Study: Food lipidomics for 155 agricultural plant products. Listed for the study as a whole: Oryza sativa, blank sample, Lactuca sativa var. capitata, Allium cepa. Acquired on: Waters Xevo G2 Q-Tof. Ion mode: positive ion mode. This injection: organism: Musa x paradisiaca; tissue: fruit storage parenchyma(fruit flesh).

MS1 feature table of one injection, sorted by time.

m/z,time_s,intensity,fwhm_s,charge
171.1461,633,4.7e2,2,-
137.1070,633,2.9e2,2,-
188.9612,634,8.9e2,2,-
987.9127,634,7.0e2,4,-
129.1034,634,5.7e2,3,-
1028.9450,634,3.3e2,4,-
987.9308,634,9.4e2,2,-
279.1592,634,6.9e2,7,-
167.0328,634,4.9e2,3,-
209.0817,634,4.7e2,4,-
129.1007,634,4.6e2,2,-
986.9050,635,7.8e2,3,-
118.0866,635,4.5e2,1,-
427.3772,635,8.2e2,5,-
988.9097,635,4.6e2,1,-
936.8873,636,2.8e2,3,-
198.1618,636,2.8e2,5,-
188.9616,636,9.2e2,2,-
279.1678,636,4.2e2,3,-
690.4985,636,3.7e2,4,-
1012.9180,637,7.7e2,5,-
1322.2397,637,3.0e2,6,-
1013.9354,637,5.7e2,6,-
690.5144,637,4.4e2,4,-
199.1673,637,4.2e2,2,-
125.1040,638,4.7e2,2,-
142.1248,638,3.3e2,2,-
756.5622,638,3.1e2,5,-
936.9071,638,3.0e2,1,-
207.1636,638,5.1e2,5,-
171.1520,638,4.3e2,2,-
156.1397,638,4.1e2,2,-
279.1529,638,3.7e2,2,-
338.3388,638,5.0e2,1,-
169.1316,639,8.3e2,3,-
975.9173,639,6.2e2,2,1
139.1223,639,5.2e2,3,-
1015.9385,639,3.5e2,2,-
1321.2311,639,2.9e2,4,-
987.9014,639,4.7e2,2,-
1012.9370,639,3.3e2,2,-
974.9083,640,6.4e2,1,-
125.1099,640,3.7e2,1,-
1016.9510,640,3.1e2,2,-
690.4975,640,2.9e2,2,-
111.0890,640,4.3e2,2,-
251.1859,640,4.2e2,2,-
207.1583,640,5.0e2,6,-
125.1067,640,3.3e2,2,-
183.1480,641,7.3e2,3,-
392.2829,641,4.5e2,3,-
111.0926,641,3.9e2,3,-
128.1103,641,3.8e2,5,-
937.9217,641,4.3e2,2,-
129.1038,642,5.3e2,7,-
975.9096,642,4.3e2,1,-
878.7903,642,3.7e2,1,-
691.5103,642,3.9e2,2,-
207.1508,642,2.8e2,2,-
137.1072,642,3.6e2,1,-
199.1706,643,3.4e2,1,-
125.1048,643,6.9e2,2,-
1217.9278,643,2.9e2,2,-
167.0322,643,7.3e2,2,-
716.5126,643,3.4e2,2,-
190.9557,644,7.0e2,3,-
936.8989,644,5.9e2,5,-
690.5143,644,3.2e2,2,-
1128.0548,644,3.2e2,2,-
171.1429,644,3.6e2,2,-
1128.0787,644,3.2e2,3,-
155.1180,645,5.1e2,1,-
199.1752,645,3.5e2,3,-
1127.0743,645,2.8e2,3,-
962.9170,645,4.7e2,6,1
142.1238,645,3.0e2,3,-
392.2888,646,5.3e2,6,-
171.1318,646,3.4e2,3,-
338.3423,646,3.4e2,6,-
128.1063,646,4.4e2,3,-
419.3154,646,3.4e2,3,-
207.1627,646,3.3e2,4,-
183.1502,646,4.7e2,2,-
142.1202,646,3.4e2,2,-
151.1242,647,4.3e2,7,-
427.3783,647,5.6e2,3,-
1000.9347,647,3.5e2,4,-
848.7829,647,2.9e2,2,-
695.4601,648,3.7e2,1,-
235.1699,648,2.9e2,1,-
199.1670,648,2.9e2,1,-
936.9142,648,4.5e2,3,1
183.1546,648,4.2e2,2,-
139.1244,649,6.1e2,2,-
195.1242,649,3.0e2,2,-
156.1122,649,2.9e2,2,-
963.9041,649,3.5e2,1,-
988.8924,649,4.5e2,1,-
219.1740,649,2.9e2,4,-
279.1522,650,5.3e2,2,-
251.1813,650,3.5e2,1,-
188.9517,650,5.8e2,2,-
427.3850,650,3.3e2,2,-
151.1220,650,6.3e2,2,-
392.2827,650,5.0e2,2,-
302.2156,650,4.2e2,2,-
170.1272,650,1.1e3,3,-
265.1359,650,4.8e2,1,-
279.1626,651,4.9e2,2,-
1000.9063,651,2.9e2,4,-
156.1363,651,3.4e2,2,-
114.0934,651,2.8e2,3,-
285.2195,651,4.3e2,1,-
1029.9473,651,3.1e2,4,-
128.1085,652,5.9e2,2,-
207.1619,652,4.3e2,4,-
167.0373,652,4.5e2,3,-
988.9133,652,4.0e2,3,1
878.8258,652,2.8e2,2,-
183.1493,653,6.3e2,4,-
427.3768,653,6.5e2,4,-
155.1185,653,7.7e2,2,-
139.1195,654,3.9e2,2,-
990.9494,654,3.2e2,3,-
169.1340,654,9.1e2,16,-
301.2178,654,5.3e2,2,-
279.1592,654,5.3e2,4,-
690.4999,654,4.8e2,3,-
219.1712,654,3.1e2,1,-
111.0943,654,2.7e2,4,-
128.1123,654,3.8e2,2,-
978.8987,654,3.1e2,2,-
183.1446,655,4.1e2,3,-
251.1848,655,3.2e2,3,-
125.1088,655,4.7e2,9,-
142.1217,655,3.8e2,2,-
1029.9456,655,3.2e2,3,-
428.3808,656,5.3e2,2,-
139.1261,656,4.5e2,5,-
207.1590,656,3.6e2,2,-
690.4781,656,2.9e2,1,-
170.1534,656,2.8e2,4,-
156.1185,656,3.7e2,2,-
149.0243,656,9.6e2,15,-
219.1775,656,3.6e2,3,-
188.9588,657,1.0e3,10,-
151.1261,657,3.9e2,1,-
167.0339,657,6.8e2,4,-
690.5143,657,3.4e2,4,-
989.9523,657,3.2e2,2,-
198.1601,657,3.4e2,1,-
129.1030,658,5.2e2,4,-
111.0910,658,3.9e2,6,-
171.1470,659,5.5e2,2,-
199.1680,659,4.0e2,2,-
392.2893,659,6.6e2,2,-
155.1088,659,5.3e2,2,-
207.1703,660,2.9e2,3,-
267.1624,660,2.9e2,2,-
171.1517,660,5.8e2,1,-
301.2138,660,5.5e2,3,-
427.3819,661,5.9e2,2,-
199.1722,661,4.4e2,3,-
436.3422,661,3.3e2,4,-
209.0806,661,3.4e2,2,-
301.2215,662,4.3e2,2,-
976.9369,662,3.4e2,3,-
427.3772,662,7.7e2,5,-
125.1099,662,7.0e2,3,-
167.0388,662,6.2e2,4,-
169.1335,662,8.5e2,2,-
125.1058,662,6.5e2,2,-
139.1187,662,3.2e2,2,-
156.1128,662,2.9e2,7,-
251.1308,662,2.9e2,3,-
188.9616,663,8.8e2,2,-
279.1592,663,4.1e2,2,-
690.5094,663,3.7e2,3,-
301.2169,664,5.2e2,2,-
171.1533,664,4.9e2,3,-
151.1242,664,3.7e2,2,-
228.1980,664,2.8e2,7,-
213.1574,665,3.4e2,2,-
111.0947,665,4.6e2,3,-
142.1279,666,5.8e2,1,-
1015.9345,666,5.5e2,1,-
139.1258,666,3.6e2,5,-
183.1507,666,7.3e2,2,-
219.1725,666,3.8e2,2,-
169.1401,666,3.7e2,2,-
824.7545,666,6.5e2,2,-
690.5142,666,3.4e2,2,-
688.4827,666,2.7e2,4,-
207.1600,667,4.3e2,1,-
128.1076,667,3.9e2,1,-
301.2188,668,5.3e2,4,-
279.1621,668,6.5e2,4,-
167.0385,668,4.8e2,2,-
149.0213,669,9.8e2,3,-
129.0991,669,5.3e2,2,-
129.1041,670,5.7e2,7,-
171.1473,670,6.7e2,3,-
128.1037,670,2.9e2,2,-
167.0358,670,5.9e2,2,-
207.1667,670,3.8e2,4,-
1002.9428,670,3.3e2,3,-
241.2015,670,2.8e2,3,-
392.2800,671,6.0e2,3,-
690.5151,671,4.1e2,3,-
128.1077,671,4.3e2,2,-
279.1602,671,4.9e2,2,-
419.3179,672,3.0e2,1,-
131.0352,672,2.9e2,2,-
427.3753,673,6.4e2,2,-
207.1597,673,5.8e2,5,-
190.9617,674,7.7e2,2,-
392.2933,674,5.5e2,2,-
301.2234,674,3.6e2,2,-
206.1539,674,4.0e2,4,-
171.1514,675,4.2e2,2,-
183.1501,675,6.1e2,4,-
171.1297,675,3.1e2,2,-
427.3867,675,6.0e2,3,-
427.3802,675,6.7e2,3,-
301.2158,676,5.2e2,4,-
128.1074,676,4.0e2,3,-
690.5065,676,3.2e2,2,-
219.1761,676,3.4e2,4,-
450.3630,677,2.8e2,3,-
167.0325,677,7.6e2,4,-
125.1076,677,5.4e2,6,-
338.3408,677,4.1e2,10,-
279.1617,677,4.5e2,2,-
209.0831,678,2.9e2,3,-
183.1437,678,4.4e2,3,-
206.1559,678,3.3e2,3,-
427.3800,679,8.5e2,3,-
392.2882,679,5.8e2,6,-
302.2214,679,4.1e2,2,-
155.1164,679,4.7e2,2,-
111.0922,680,3.7e2,4,-
151.1213,680,5.0e2,2,-
279.1038,681,4.1e2,2,-
171.1537,681,9.2e2,3,-
125.1109,681,3.3e2,3,-
371.3034,681,3.0e2,2,-
716.5109,682,3.2e2,2,-
279.1606,682,5.6e2,2,-
199.1695,682,3.3e2,5,-
217.1098,682,3.2e2,3,-
155.1206,682,2.7e2,4,-
125.1071,683,6.3e2,1,-
449.3332,683,7.1e2,1,-
392.2850,683,6.4e2,6,-
171.1328,683,2.8e2,3,-
207.1608,684,3.4e2,4,-
129.1055,684,6.6e2,6,-
714.5024,684,2.9e2,2,-
207.1378,684,2.8e2,2,-
427.3780,684,6.6e2,6,-
151.1260,684,4.8e2,2,-
128.1117,684,3.8e2,3,-
169.1354,685,9.7e2,3,-
139.1262,685,4.7e2,4,-
183.1495,685,6.6e2,3,-
301.2103,685,4.6e2,3,-
413.2634,685,4.4e2,1,-
427.3845,686,6.1e2,4,-
155.1177,686,4.0e2,2,-
690.5126,686,3.9e2,5,-
235.1735,686,3.0e2,1,-
137.1085,686,2.7e2,4,-
217.1050,687,4.5e2,2,-
199.1712,687,4.8e2,2,-
128.1075,688,5.7e2,2,-
207.1697,688,3.5e2,2,-
428.3894,688,2.8e2,2,-
756.5667,689,2.9e2,3,-
139.1232,689,4.7e2,8,-
206.1597,689,2.8e2,2,-
114.0932,689,3.9e2,3,-
170.1337,690,9.9e2,4,-
158.1568,690,5.7e2,1,-
251.1858,690,7.4e2,1,-
392.2887,690,6.3e2,2,-
190.9640,691,8.7e2,2,-
436.3496,691,2.9e2,3,-
450.3656,691,3.5e2,3,-
151.1281,691,2.9e2,1,-
111.0931,692,7.8e2,1,-
279.1704,692,3.6e2,2,-
128.1102,692,4.7e2,3,-
142.1255,692,3.4e2,1,-
190.9565,692,6.8e2,3,-
428.3875,693,5.6e2,2,-
301.2154,693,5.4e2,2,-
171.1474,693,4.9e2,3,-
155.1208,693,3.5e2,2,-
279.1609,693,4.8e2,4,-
301.2101,694,5.2e2,4,-
209.0847,694,4.7e2,2,-
207.1552,694,4.7e2,7,-
695.4639,694,3.8e2,1,-
237.1123,694,2.8e2,1,-
198.1613,694,2.8e2,2,-
129.0990,695,7.0e2,3,-
153.1327,695,4.5e2,3,-
235.1703,695,2.8e2,2,-
207.1675,695,5.8e2,2,-
151.1260,695,4.8e2,4,-
824.7704,695,4.6e2,3,-
195.1382,696,6.4e2,2,-
149.0207,696,4.2e2,2,-
279.1577,697,6.8e2,2,-
450.3599,697,3.9e2,3,-
130.0530,697,3.5e2,2,-
125.1079,697,4.4e2,2,-
171.1416,697,3.4e2,2,-
149.0254,697,6.8e2,6,-
690.5122,698,6.0e2,2,-
251.1900,698,4.3e2,3,-
183.1522,698,5.0e2,3,-
111.0955,698,3.2e2,2,-
427.3759,698,8.8e2,7,1
188.9575,698,8.1e2,5,-
279.1569,698,4.2e2,1,-
139.1260,698,4.0e2,4,-
237.1811,698,3.2e2,2,-
114.0930,698,3.2e2,2,-
691.4953,699,2.9e2,2,-
129.1040,699,6.6e2,4,-
167.0360,700,4.6e2,2,-
169.1246,700,4.0e2,2,-
151.1234,700,3.5e2,9,-
338.3395,701,4.4e2,2,-
206.1590,701,3.8e2,2,-
209.0789,701,3.2e2,1,-
327.0757,701,2.8e2,2,-
128.1108,701,7.8e2,2,-
169.1430,702,6.5e2,2,-
1389.2776,702,4.6e2,2,-
128.1062,702,4.4e2,3,-
237.1152,702,3.7e2,1,-
209.0828,702,5.9e2,3,-
392.2917,703,4.9e2,3,-
155.1198,704,2.8e2,2,-
171.1510,704,7.4e2,7,-
190.9609,704,1.1e3,2,-
169.1346,704,8.1e2,11,-
171.1316,704,2.9e2,2,-
167.0324,704,4.0e2,3,-
128.1028,704,3.7e2,1,-
158.1556,705,5.3e2,1,-
219.1851,705,4.6e2,2,-
137.1102,705,3.2e2,2,-
251.1860,705,2.9e2,6,-
199.1659,705,3.9e2,3,-
125.1119,706,5.7e2,2,-
111.0929,706,3.4e2,12,-
171.1465,706,6.5e2,2,-
392.2847,706,5.3e2,5,-
690.5168,706,4.5e2,1,-
169.1383,707,4.4e2,1,-
338.3380,707,2.9e2,4,-
183.1521,707,6.8e2,3,-
167.0352,707,6.0e2,3,-
190.9617,708,8.0e2,3,-
188.2009,708,3.3e2,2,-
427.3816,708,8.0e2,3,-
436.3405,708,2.9e2,3,-
139.1256,709,7.4e2,8,-
188.9589,709,9.2e2,7,-
690.5238,709,3.9e2,2,-
158.1610,709,3.1e2,2,-
716.5184,709,2.8e2,4,-
171.1519,710,6.8e2,5,-
155.1186,710,3.6e2,2,-
450.3650,710,2.7e2,2,-
427.3741,711,5.3e2,2,-
188.9612,711,9.2e2,2,-
142.1223,711,2.7e2,2,-
301.2112,711,4.8e2,5,-
279.1632,711,8.5e2,2,-
690.5113,711,5.4e2,4,-
392.2918,711,4.9e2,6,-
338.3381,712,6.7e2,1,-
1297.2260,712,3.1e2,5,-
199.1770,712,7.1e2,1,-
199.1652,713,3.3e2,1,-
185.1252,713,2.8e2,2,-
183.1528,713,4.4e2,3,-
118.0862,713,4.2e2,2,-
188.9577,714,1.1e3,2,-
171.1456,714,5.3e2,3,-
279.1580,714,4.0e2,3,-
1388.2844,714,3.6e2,2,-
279.0992,714,3.2e2,2,-
1300.2432,714,2.9e2,1,-
209.0819,715,4.3e2,2,-
450.3584,715,3.6e2,2,-
